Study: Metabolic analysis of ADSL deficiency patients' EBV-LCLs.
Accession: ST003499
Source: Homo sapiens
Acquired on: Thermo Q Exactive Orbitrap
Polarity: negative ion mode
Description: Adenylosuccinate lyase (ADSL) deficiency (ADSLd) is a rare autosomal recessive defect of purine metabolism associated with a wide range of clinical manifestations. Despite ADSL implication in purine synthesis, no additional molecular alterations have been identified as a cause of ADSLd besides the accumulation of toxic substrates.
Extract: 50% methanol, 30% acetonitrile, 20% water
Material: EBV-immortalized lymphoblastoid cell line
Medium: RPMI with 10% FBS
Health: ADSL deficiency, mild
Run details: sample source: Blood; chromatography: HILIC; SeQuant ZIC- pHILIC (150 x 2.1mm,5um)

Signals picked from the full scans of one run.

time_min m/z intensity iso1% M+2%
7.57 141.017 6.6e4 - -
7.57 169.123 6.1e4 - -
7.57 179.019 5.4e4 - -
7.59 157.037 6.1e5 6 -
7.59 103.999 5.5e5 - -
7.59 214.833 2.1e5 17 -
7.59 110.000 1.4e5 - -
7.59 204.088 4.9e4 - -
7.62 127.897 2.0e5 - -
7.62 149.046 1.3e5 - -
7.62 262.145 7.0e4 - -
7.62 381.204 6.8e4 - -
7.64 142.917 1.6e5 - -
7.64 120.046 7.2e4 - -
7.64 284.983 5.4e4 - -
7.66 165.005 8.1e4 - -
7.66 97.004 7.9e4 - -
7.66 139.076 4.8e4 - -
7.68 137.024 7.2e4 - -
7.68 267.160 5.5e4 - -
7.68 137.001 5.1e4 - -
7.70 76.970 3.6e5 - -
7.70 166.013 6.2e4 - -
7.72 269.140 5.9e4 - -
7.74 96.977 3.5e5 - -
7.74 128.072 5.9e4 - -
7.76 125.900 3.5e5 - -
7.76 195.906 1.4e5 - -
7.76 202.072 7.3e4 - -
7.76 219.088 4.9e4 - -
7.78 80.917 2.7e5 - -
7.78 315.058 6.4e4 - -
7.78 253.093 6.2e4 - -
7.81 85.030 4.0e5 - -
7.81 155.947 7.1e4 - -
7.81 277.087 6.7e4 - -
7.83 219.211 5.1e4 - -
7.85 279.233 8.5e4 - -
7.87 128.035 4.4e5 - -
7.89 98.025 4.2e5 - -
7.89 122.968 1.9e5 - -
7.89 204.913 6.9e4 - -
7.91 140.978 1.1e5 - -
7.91 208.098 6.1e4 - -
7.93 233.924 9.4e4 - -
7.93 117.929 7.3e4 - -
7.93 294.180 4.8e4 - -
7.95 73.030 4.9e5 - -
7.95 126.905 1.5e5 - -
7.95 204.031 7.4e4 - -
7.95 193.087 4.9e4 - -
7.97 170.082 1.2e5 - -
7.97 170.090 5.2e4 - -
7.97 256.060 4.8e4 - -
8.02 183.077 9.9e4 - -
8.02 94.993 6.3e4 - -
8.02 259.059 4.9e4 - -
8.04 298.047 5.8e4 - -
8.04 309.996 5.6e4 - -
8.04 123.045 5.0e4 - -
8.06 125.900 3.6e5 - -
8.06 170.102 1.2e5 - -
8.06 171.031 6.3e4 - -
8.06 219.190 6.3e4 - -
8.06 248.021 5.5e4 - -
8.08 76.970 3.6e5 - -
8.08 346.118 1.4e5 - -
8.08 338.004 6.0e4 - -
8.08 286.078 5.2e4 - -
8.10 260.998 3.7e5 - -
8.10 203.053 1.3e5 - -
8.10 351.178 1.0e5 - -
8.10 139.040 5.7e4 - -
8.12 219.046 1.9e5 - -
8.12 95.976 1.0e5 - -
8.14 219.167 9.5e4 - -
8.14 219.161 5.3e4 - -
8.16 264.161 6.9e4 - -
8.16 219.208 6.0e4 - -
8.16 266.741 5.3e4 - -
8.18 217.049 5.7e5 - -
8.18 262.996 3.9e5 - -
8.18 245.114 9.0e4 - -
8.18 132.929 5.3e4 - -
8.20 419.204 6.6e4 - -
8.23 244.067 3.8e5 - -
8.23 114.936 1.1e5 - -
8.23 181.087 4.8e4 - -
8.25 199.007 1.2e5 - -
8.25 267.025 7.3e4 - -
8.27 151.076 5.0e4 - -
8.29 125.900 3.2e5 - -
8.29 184.968 2.9e5 - -
8.29 114.902 7.0e4 - -
8.29 192.911 5.5e4 - -
8.31 173.093 3.8e5 - -
8.33 78.919 2.8e5 - -
8.35 116.929 5.2e5 - -
8.35 76.970 3.5e5 - -
8.35 252.884 1.4e5 - -
8.35 173.082 9.9e4 - -
8.35 784.152 9.2e4 - -
8.35 216.830 8.7e4 - -
8.37 125.900 3.1e5 - -
8.37 83.036 8.0e4 - -
8.37 234.922 7.3e4 - -
8.37 391.572 5.0e4 - -
8.42 219.144 5.8e4 - -
8.42 94.993 5.1e4 - -
8.44 73.030 4.6e5 - -
8.48 103.015 6.7e4 - -
8.48 109.041 4.9e4 - -
8.50 162.960 5.4e5 - -
8.50 178.815 3.9e5 - -
8.50 224.763 1.1e5 - -
8.50 94.993 5.7e4 - -
8.52 96.970 6.4e5 - -
8.52 176.817 2.8e5 - -
8.52 146.966 2.1e5 - -
8.52 219.186 1.1e5 - -
8.52 220.767 6.5e4 - -
8.52 219.193 5.1e4 - -
8.52 310.878 5.1e4 - -
8.54 73.030 4.6e5 - -
8.54 78.919 2.8e5 - -
8.54 142.051 1.5e5 - -
8.54 312.011 1.3e5 - -
8.54 156.943 1.1e5 - -
8.54 244.906 7.1e4 - -
8.54 444.199 5.6e4 - -
8.56 188.939 2.5e5 - -
8.56 206.047 2.0e5 - -
8.56 206.950 1.4e5 - -
8.56 400.868 1.2e5 - -
8.56 135.971 6.9e4 - -
8.58 76.970 3.3e5 - -
8.58 294.904 2.2e5 - -
8.58 290.029 9.5e4 - -
8.58 222.915 7.0e4 - -
8.61 125.900 3.1e5 - -
8.61 312.915 1.0e5 - -
8.61 268.925 7.8e4 - -
8.61 272.922 7.0e4 - -
8.61 311.114 4.9e4 - -
8.63 254.882 1.6e5 - -
8.63 310.902 7.5e4 - -
8.63 191.020 6.2e4 - -
8.63 140.035 5.7e4 - -
8.65 73.030 4.6e5 - -
8.65 173.957 4.0e5 15 -
8.65 174.955 2.7e5 - -
8.65 222.765 1.4e5 - -
8.65 204.099 9.0e4 - -
8.65 94.984 7.6e4 - -
8.65 227.129 5.9e4 - -
8.67 154.947 5.4e5 - -
8.67 131.046 1.2e5 - -
8.67 178.072 1.1e5 - -
8.69 76.970 3.6e5 - -
8.69 180.813 2.0e5 - -
8.71 228.932 5.7e5 - -
8.71 334.897 2.2e5 - -
8.71 250.037 1.3e5 - -
8.71 219.186 1.2e5 - -
8.71 194.940 8.1e4 - -
8.71 134.973 7.7e4 - -
8.71 111.045 7.4e4 - -
8.71 262.908 4.8e4 - -
8.73 313.931 1.2e5 - -
8.73 96.985 1.1e5 - -
8.73 94.993 6.3e4 - -
8.75 73.030 4.4e5 - -
8.75 140.919 1.5e5 - -
8.75 272.883 1.2e5 - -
8.75 149.045 7.6e4 - -
8.75 275.054 7.2e4 - -
8.75 319.004 6.0e4 - -
8.78 232.925 5.8e5 - -
8.78 78.919 2.6e5 - -
8.78 168.050 2.0e5 - -
8.78 302.073 1.5e5 - -
8.78 321.002 6.6e4 - -
8.78 256.086 4.8e4 - -
8.80 96.977 3.6e5 - -
8.80 80.917 3.1e5 - -
8.80 235.954 2.4e5 - -
8.80 283.078 5.8e4 - -
8.82 239.077 7.9e4 - -
8.82 253.218 5.9e4 - -
8.84 114.936 9.0e4 - -
8.84 221.067 5.9e4 - -
8.84 172.992 4.8e4 - -
8.86 215.033 2.4e5 - -
8.86 377.983 9.3e4 - -
8.86 219.088 5.5e4 - -
8.86 220.083 4.9e4 - -
8.88 211.001 2.8e5 - -
8.88 260.980 2.2e5 - -
8.88 94.993 6.3e4 - -
8.88 219.190 5.6e4 - -
8.90 73.030 4.4e5 - -
8.90 78.919 2.7e5 - -
8.90 219.207 6.6e4 - -
8.92 258.982 2.1e5 - -
8.92 166.957 1.6e5 - -
8.92 219.164 1.2e5 - -
8.92 123.057 1.1e5 - -
8.94 217.030 8.9e4 - -
8.94 185.118 8.7e4 - -
8.94 202.033 8.6e4 - -
8.94 94.993 5.7e4 - -
8.96 158.043 2.1e5 - -
8.96 245.997 1.0e5 - -
8.96 285.990 9.8e4 - -
8.96 351.962 7.7e4 - -
8.96 349.162 7.3e4 - -
8.96 180.025 6.8e4 - -
8.96 118.046 5.5e4 - -
8.96 337.907 5.5e4 - -
8.99 124.122 4.0e5 - -
8.99 125.900 3.8e5 - -
8.99 259.091 2.7e5 - -
8.99 358.136 8.6e4 - -
8.99 94.984 7.5e4 - -
8.99 207.830 6.8e4 - -
9.01 103.999 5.6e5 - -
9.01 119.054 5.1e5 - -
9.01 242.052 2.6e5 - -
9.01 203.029 1.5e5 - -
9.03 369.994 1.0e5 - -
9.03 383.115 9.2e4 - -
9.03 219.167 8.9e4 - -
9.03 118.047 8.2e4 - -
9.03 339.141 5.8e4 - -
9.05 265.048 3.0e5 - -
9.05 290.088 1.7e5 - -
9.05 124.040 1.4e5 - -
9.05 293.016 9.0e4 - -
9.05 294.013 7.4e4 - -
9.05 287.030 5.0e4 - -
9.07 74.025 2.3e5 - -
9.07 269.964 2.1e5 - -
9.07 72.009 1.7e5 - -
9.07 378.098 1.2e5 - -
9.07 313.051 9.9e4 - -
9.07 209.067 7.7e4 - -
9.07 120.055 7.4e4 - -
9.07 207.087 5.1e4 - -
9.07 79.956 4.9e4 - -
9.07 375.929 4.8e4 - -
9.09 96.977 3.4e5 - -
9.09 328.125 1.3e5 - -
9.09 335.936 8.6e4 - -
9.09 417.189 7.4e4 - -
9.09 211.061 5.0e4 - -
9.09 201.041 5.0e4 - -
9.11 308.099 3.3e5 - -
9.11 124.021 2.3e5 - -
9.11 272.063 5.4e4 - -
9.13 115.040 4.7e5 - -
9.13 124.122 4.1e5 - -
9.13 163.113 6.6e4 - -
9.13 523.965 5.1e4 - -
9.15 124.011 5.4e5 - -
9.15 124.002 4.8e5 - -
9.15 123.999 1.5e5 - -
9.15 116.960 7.3e4 - -
9.15 335.085 5.4e4 - -
9.17 73.029 5.1e5 - -
9.17 123.991 2.5e5 - -
9.17 171.848 1.0e5 - -
9.17 711.995 5.8e4 - -
9.19 646.049 1.3e5 - -
9.19 305.045 1.1e5 - -
9.19 93.019 9.3e4 - -
9.19 214.071 6.0e4 - -
9.22 334.082 4.8e5 - -
9.22 79.957 3.2e5 - -
9.22 119.035 1.8e5 - -
9.22 197.975 9.6e4 - -
9.22 121.992 8.8e4 - -
9.22 371.066 7.1e4 - -
9.22 793.046 7.1e4 - -
9.24 335.096 3.0e5 - -
9.24 79.957 1.5e5 - -
9.24 668.031 1.1e5 - -
9.24 771.063 1.0e5 - -
9.24 169.066 8.5e4 - -
9.24 329.103 6.0e4 - -
9.24 690.013 5.9e4 - -
9.24 286.978 5.3e4 - -
9.26 130.051 5.9e5 - -
9.26 125.004 4.3e5 - -
9.26 96.977 2.9e5 - -
9.26 145.062 1.2e5 - -
9.26 106.981 9.0e4 - -
9.26 176.056 8.4e4 - -
9.26 299.977 5.3e4 - -
9.28 521.034 2.7e5 - -
9.28 499.052 2.0e5 - -
9.28 543.016 2.0e5 - -
9.28 396.019 9.9e4 - -
9.28 624.067 9.4e4 - -
9.28 245.067 6.6e4 - -
9.28 111.947 6.2e4 - -
9.28 229.108 5.1e4 - -
9.30 207.990 3.5e5 - -
9.30 310.997 2.6e5 - -
9.30 247.982 1.5e5 - -
9.30 130.095 7.4e4 - -
9.30 166.040 6.5e4 - -
9.32 375.950 4.2e5 - -
9.32 85.030 3.9e5 - -
9.32 79.957 2.6e5 - -
9.32 298.972 2.1e5 - -
9.32 345.098 1.5e5 - -
9.32 306.067 8.4e4 - -
9.32 370.129 6.4e4 - -
9.32 815.027 5.2e4 - -
9.32 160.949 5.0e4 - -
9.34 418.001 2.7e5 - -
9.34 299.969 2.4e5 - -
9.34 564.998 1.4e5 - -
9.34 229.972 1.2e5 - -
9.34 457.994 1.1e5 - -
9.34 124.025 1.0e5 - -
9.34 243.087 9.3e4 - -
9.34 244.119 8.3e4 - -
9.34 197.082 7.5e4 - -
9.34 523.965 7.0e4 - -
9.34 123.984 6.2e4 - -
9.34 269.139 5.8e4 - -
9.34 124.033 5.2e4 - -
9.34 604.990 4.9e4 - -
9.36 203.834 1.7e5 - -
9.36 205.832 1.6e5 - -
9.36 376.969 1.6e5 - -
9.36 242.104 1.4e5 - -
9.36 357.940 8.8e4 - -
9.36 194.049 6.9e4 - -
9.36 377.947 5.0e4 - -
9.38 125.900 3.4e5 - -
9.38 124.023 2.2e5 - -
9.38 305.075 1.1e5 - -
9.38 436.113 9.0e4 - -
9.38 114.936 8.7e4 - -
9.38 376.950 6.6e4 - -
9.38 125.061 6.4e4 - -
9.38 225.796 5.6e4 - -
9.38 283.119 5.5e4 - -
9.38 221.800 5.4e4 - -
9.40 208.985 3.1e5 - -
9.40 219.167 7.3e4 - -
9.40 416.961 6.4e4 - -
9.40 105.019 5.4e4 - -
9.42 217.030 9.3e4 - -
9.42 335.936 7.6e4 - -
9.42 219.159 5.5e4 - -
9.42 72.993 5.5e4 - -
9.45 269.964 2.1e5 - -
9.45 258.982 1.8e5 - -
9.45 163.076 5.0e4 - -
9.45 371.066 4.8e4 - -
9.47 73.029 4.2e5 - -
9.47 124.122 3.8e5 - -
9.47 277.048 3.0e5 - -
9.47 364.093 2.8e5 - -
9.47 321.049 1.2e5 - -
9.47 130.046 1.0e5 - -
9.47 317.040 6.6e4 - -
9.47 94.978 6.5e4 - -
9.47 383.013 6.5e4 - -
9.47 155.035 6.1e4 - -
9.47 172.062 5.7e4 - -
9.47 225.077 5.3e4 - -
9.49 125.900 3.5e5 - -
9.49 254.026 1.4e5 - -
9.49 189.088 6.5e4 - -
9.49 131.048 6.1e4 - -
9.49 268.740 5.3e4 - -
9.51 170.043 4.8e5 - -
9.51 76.970 3.6e5 - -
9.51 260.980 1.8e5 - -
9.51 349.162 1.2e5 - -
9.51 261.109 8.3e4 - -
9.51 158.046 8.0e4 - -
9.51 192.026 6.2e4 - -
9.53 283.091 3.9e5 11 -
9.53 214.033 2.0e5 - -
9.53 199.098 9.0e4 - -
9.53 94.993 7.5e4 - -
9.53 94.990 5.4e4 - -
9.53 207.051 5.2e4 - -
9.53 203.093 5.1e4 - -
9.55 179.056 3.9e5 - -
9.55 240.144 1.2e5 - -
9.55 146.966 1.0e5 - -
9.55 130.055 9.7e4 - -
9.55 276.008 9.4e4 - -
9.55 341.980 9.4e4 - -
